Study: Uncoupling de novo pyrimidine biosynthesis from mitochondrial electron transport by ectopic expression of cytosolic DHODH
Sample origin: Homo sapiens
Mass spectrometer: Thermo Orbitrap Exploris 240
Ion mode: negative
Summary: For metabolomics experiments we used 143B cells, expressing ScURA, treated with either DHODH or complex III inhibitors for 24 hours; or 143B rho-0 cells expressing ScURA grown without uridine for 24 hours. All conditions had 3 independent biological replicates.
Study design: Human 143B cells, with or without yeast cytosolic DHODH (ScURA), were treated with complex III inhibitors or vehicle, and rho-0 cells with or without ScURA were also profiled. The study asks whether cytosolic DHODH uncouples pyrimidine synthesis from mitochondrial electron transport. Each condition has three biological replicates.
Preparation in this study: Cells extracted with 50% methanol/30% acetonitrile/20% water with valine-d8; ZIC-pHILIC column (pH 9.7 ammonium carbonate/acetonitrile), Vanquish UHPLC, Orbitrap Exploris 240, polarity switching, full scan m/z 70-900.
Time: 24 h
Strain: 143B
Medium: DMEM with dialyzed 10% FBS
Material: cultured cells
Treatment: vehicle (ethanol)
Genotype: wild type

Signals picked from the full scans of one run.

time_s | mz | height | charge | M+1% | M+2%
875 | 218.920 | 3.8e5 | - | - | -
875 | 124.002 | 3.2e5 | - | - | -
876 | 393.863 | 1.5e6 | - | - | -
876 | 165.973 | 1.2e6 | - | - | -
876 | 228.925 | 1.1e6 | - | - | -
876 | 228.926 | 1.0e6 | - | - | -
876 | 811.735 | 7.9e5 | - | - | -
877 | 354.892 | 1.6e6 | - | - | -
877 | 420.863 | 1.2e6 | - | - | -
877 | 552.810 | 9.0e5 | - | - | -
877 | 342.895 | 4.5e5 | - | - | -
877 | 60.986 | 4.4e5 | - | - | -
878 | 759.406 | 1.7e6 | - | - | -
878 | 865.371 | 8.1e5 | - | - | -
878 | 702.095 | 6.7e5 | - | - | -
878 | 634.296 | 4.6e5 | - | - | -
878 | 141.981 | 3.9e5 | - | - | -
879 | 832.712 | 2.0e6 | - | - | -
879 | 843.380 | 1.9e6 | - | - | -
879 | 852.707 | 1.9e6 | - | - | -
879 | 688.764 | 1.7e6 | - | - | -
879 | 878.707 | 1.6e6 | - | - | -
879 | 674.267 | 1.6e6 | - | - | -
879 | 885.694 | 1.6e6 | - | - | -
879 | 724.085 | 1.4e6 | - | - | -
879 | 794.728 | 1.4e6 | - | - | -
879 | 737.416 | 1.2e6 | - | - | -
879 | 609.792 | 1.2e6 | - | - | -
879 | 621.285 | 1.2e6 | 2 | 89 | -
879 | 808.060 | 1.1e6 | - | - | -
879 | 768.739 | 9.7e5 | - | - | -
879 | 568.303 | 9.0e5 | 2 | 87 | -
879 | 747.245 | 8.5e5 | 2 | 131 | -
879 | 822.723 | 8.4e5 | - | - | -
879 | 694.263 | 8.3e5 | 2 | 113 | -
879 | 752.079 | 8.1e5 | - | - | -
879 | 704.766 | 7.0e5 | - | - | -
879 | 514.819 | 6.5e5 | - | - | -
879 | 742.741 | 6.1e5 | - | - | -
879 | 588.299 | 5.8e5 | - | - | -
879 | 780.231 | 5.8e5 | - | - | -
879 | 800.227 | 5.2e5 | - | - | -
879 | 401.850 | 4.0e5 | - | - | -
879 | 874.704 | 3.9e5 | - | - | -
880 | 662.775 | 1.9e6 | - | - | -
880 | 409.356 | 1.9e6 | 2 | 70 | -
880 | 715.756 | 1.3e6 | 1 | 44 | -
880 | 727.250 | 1.2e6 | 2 | 130 | -
880 | 670.761 | 1.0e6 | - | - | -
880 | 641.281 | 9.4e5 | 2 | 89 | -
880 | 800.053 | 8.3e5 | - | - | -
880 | 821.721 | 7.4e5 | - | - | -
880 | 102.990 | 5.1e5 | - | - | -
880 | 774.727 | 5.0e5 | - | - | -
880 | 860.695 | 5.0e5 | - | - | -
880 | 813.384 | 4.9e5 | - | - | -
880 | 776.726 | 4.8e5 | - | - | -
880 | 617.779 | 4.2e5 | - | - | -
880 | 69.864 | 3.8e5 | - | - | -
881 | 534.815 | 1.4e6 | - | - | -
881 | 787.717 | 1.3e6 | - | - | -
881 | 754.730 | 1.3e6 | - | - | -
881 | 668.763 | 1.2e6 | - | - | -
881 | 554.811 | 1.1e6 | - | - | -
881 | 818.714 | 7.3e5 | - | - | -
881 | 651.783 | 7.1e5 | - | - | -
881 | 564.797 | 5.3e5 | - | - | -
881 | 496.826 | 5.3e5 | - | - | -
881 | 708.755 | 4.1e5 | - | - | -
881 | 62.534 | 3.3e5 | - | - | -
882 | 595.784 | 2.0e6 | 1 | 32 | -
882 | 701.748 | 1.9e6 | - | - | -
882 | 469.823 | 1.7e6 | 1 | 38 | -
882 | 656.753 | 1.7e6 | - | - | -
882 | 689.739 | 1.4e6 | - | - | -
882 | 302.891 | 1.2e6 | - | - | -
882 | 376.370 | 1.0e6 | - | - | -
882 | 356.374 | 1.0e6 | - | - | -
882 | 674.765 | 9.9e5 | - | - | -
882 | 542.802 | 8.9e5 | - | - | -
882 | 762.717 | 8.2e5 | 1 | 62 | -
882 | 524.804 | 7.8e5 | - | - | -
882 | 629.272 | 7.6e5 | - | - | -
882 | 625.766 | 5.4e5 | - | - | -
882 | 322.887 | 4.6e5 | - | - | -
882 | 710.735 | 3.8e5 | - | - | -
882 | 286.896 | 2.8e5 | - | - | -
882 | 500.824 | 2.0e6 | - | - | -
882 | 583.775 | 1.8e6 | - | - | -
882 | 477.810 | 1.8e6 | 1 | 16 | -
882 | 328.888 | 1.6e6 | - | - | -
882 | 603.771 | 1.4e6 | - | - | -
882 | 742.721 | 1.2e6 | - | - | -
882 | 697.727 | 1.0e6 | - | - | -
882 | 678.748 | 8.2e5 | - | - | -
882 | 770.704 | 7.3e5 | - | - | -
882 | 795.704 | 7.3e5 | - | - | -
882 | 580.771 | 6.3e5 | - | - | -
882 | 622.762 | 5.9e5 | - | - | -
882 | 417.343 | 5.7e5 | - | - | -
